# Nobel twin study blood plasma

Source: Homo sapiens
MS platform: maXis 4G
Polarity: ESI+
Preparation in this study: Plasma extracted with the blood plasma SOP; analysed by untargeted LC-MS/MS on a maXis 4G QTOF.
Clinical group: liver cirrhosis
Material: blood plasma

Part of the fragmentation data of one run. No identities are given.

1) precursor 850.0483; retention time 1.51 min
807.9973=100;808.9979=16;
850.0516=10;319.9290=7;
675.9897=7;543.9559=5;
227.9234=5;359.9429=4;
339.9409=3;243.9438=3

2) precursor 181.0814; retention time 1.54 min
159.9683=100;141.9595=94;
97.9686=46;157.9694=33;
113.9656=28;130.9660=26;
123.0429=25;138.0671=21;
138.0410=20;178.0466=20

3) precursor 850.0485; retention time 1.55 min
807.9977=100;809.0096=20;
850.0471=14;675.9744=9;
543.9629=7;359.9457=6;
807.9158=6;465.0966=5;
227.9277=5;431.9406=5

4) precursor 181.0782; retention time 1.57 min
141.9570=100;159.9723=87;
138.0696=76;97.9674=59;
131.9741=49;131.0163=45;
123.0444=40;158.9839=37;
163.0114=37;128.9728=35

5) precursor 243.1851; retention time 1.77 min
243.1835=100;102.0931=27;
131.9808=18;159.0060=15;
184.1738=15;123.1184=12;
208.8844=12;184.9602=10;
142.9779=9;121.0283=8

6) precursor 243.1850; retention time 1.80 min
243.1829=100;185.9872=40;
185.0807=31;141.9577=28;
113.9641=22;123.1155=22;
159.9712=22;124.1192=20;
154.1401=20;90.9495=19

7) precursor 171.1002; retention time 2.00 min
171.0999=100;111.0814=8;
150.0165=6;117.0722=5;
162.0218=5;110.0680=5;
148.0269=5;125.9919=5;
122.0961=4;144.0796=4

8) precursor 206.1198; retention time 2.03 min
206.1174=100;163.1122=23;
163.1003=22;189.1175=16;
147.0032=14;105.0284=13;
121.0910=13;145.9299=13;
190.0912=11;149.0001=11

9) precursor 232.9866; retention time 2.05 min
232.9867=100;84.9599=33;
125.9866=23;76.0028=16;
143.9941=14;153.0325=14;
181.0405=13;189.1148=13;
208.9513=12;149.9365=11

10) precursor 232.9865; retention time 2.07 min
232.9883=100;204.0309=13;
149.9414=12;199.1012=12;
123.0802=11;181.9888=10;
203.0582=10;158.0622=9;
107.0698=9;160.9377=9

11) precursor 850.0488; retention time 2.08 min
808.0008=100;850.0521=37;
809.0020=23;675.9843=12;
810.0202=6;232.9818=5;
319.9345=4;254.9692=4;
227.9273=4;245.9340=3

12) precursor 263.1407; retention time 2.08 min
263.1412=100;134.9460=13;
117.0720=13;84.9611=11;
84.0432=11;231.0835=10;
109.0661=10;196.0124=10;
222.0117=10;239.0222=10

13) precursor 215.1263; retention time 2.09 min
215.1252=100;151.9809=14;
107.0849=11;197.1208=11;
84.9633=11;141.0562=11;
133.1017=10;170.1222=10;
198.0880=9;135.9191=9

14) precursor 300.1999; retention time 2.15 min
300.2014=100;193.1394=24;
250.1543=24;216.1221=16;
143.0942=11;202.1109=11;
184.1337=6;85.0640=5;
272.1660=5;124.1183=4

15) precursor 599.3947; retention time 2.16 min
599.3878=100;216.1228=47;
299.2047=19;285.1850=18;
184.1708=17;496.9288=15;
355.8879=15;505.1830=14;
316.2144=14;153.0308=12

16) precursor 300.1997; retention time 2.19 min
193.1382=100;216.1214=38;
202.1161=20;225.1174=20;
123.1187=19;149.1342=15;
85.0646=15;255.2111=14;
237.0070=13;250.1638=13

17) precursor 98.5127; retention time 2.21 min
96.0094=100;87.0048=53;
80.9938=21;77.9992=19;
88.0047=16

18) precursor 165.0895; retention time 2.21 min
165.0892=100;124.0882=28;
105.0711=14;163.0341=13;
145.0170=13;156.9561=12;
87.0470=11;84.9609=10;
125.9878=10;131.0836=8

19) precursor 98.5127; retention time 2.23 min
87.0040=100;95.0121=20;
96.0126=19;83.9983=12;
82.9982=11;97.0073=9

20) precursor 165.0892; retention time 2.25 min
165.0914=100;84.9596=14;
124.0882=13;156.9642=10;
119.0376=10;137.0959=9;
125.9839=9;122.0163=8;
149.0841=8;121.0954=7

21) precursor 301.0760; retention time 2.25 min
301.0757=100;193.1422=30;
123.1134=18;216.1330=15;
159.0645=12;102.0901=11;
258.1267=10;228.0319=10;
95.0842=9;217.9787=9

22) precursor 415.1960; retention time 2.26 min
132.1019=100;86.0982=62;
219.1357=58;406.1932=47;
110.0719=21;415.1993=20;
159.0926=17;296.1581=17;
324.1509=17;177.1120=17

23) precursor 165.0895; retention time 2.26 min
165.0910=100;124.0872=14;
80.9495=10;107.9657=8;
97.0096=7;138.0517=7;
125.9839=6;143.9986=6;
98.9552=4;128.9385=4

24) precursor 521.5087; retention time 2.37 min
507.4970=100;498.4886=45;
511.2254=24;507.9891=23;
233.0713=20;259.1479=17;
271.1114=17;380.0999=17;
261.9056=16;141.1019=16

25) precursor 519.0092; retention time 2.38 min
507.5003=100;498.4868=60;
405.9763=15;230.0843=14;
239.1188=13;248.9234=13;
445.7628=11;451.5001=11;
168.9784=11;267.3219=10

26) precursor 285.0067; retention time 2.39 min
267.9810=100;225.9697=46;
117.0580=34;223.9737=28;
143.0752=27;265.9819=15;
266.9881=14;268.9825=12;
285.0028=11;131.0699=10

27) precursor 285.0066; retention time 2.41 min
267.9801=100;225.9690=46;
265.9860=30;285.0090=20;
117.0582=18;266.9901=18;
268.9776=15;223.9696=14;
145.0539=9;143.0721=8

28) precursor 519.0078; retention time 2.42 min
507.4899=100;498.4916=77;
507.9975=31;133.0303=27;
321.2848=24;277.0838=23;
499.2956=18;516.4550=18;
432.4803=17;228.9120=17

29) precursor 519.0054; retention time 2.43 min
507.4987=100;498.4911=49;
95.0091=16;417.1097=14;
433.9479=14;402.9875=11;
517.5013=11;419.1024=10;
255.1207=10;505.7526=10

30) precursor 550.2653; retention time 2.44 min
374.2301=100;526.9938=99;
507.4918=81;498.4902=33;
95.0105=28;526.5056=26;
527.9971=26;498.9928=26;
527.4960=23;375.2391=23
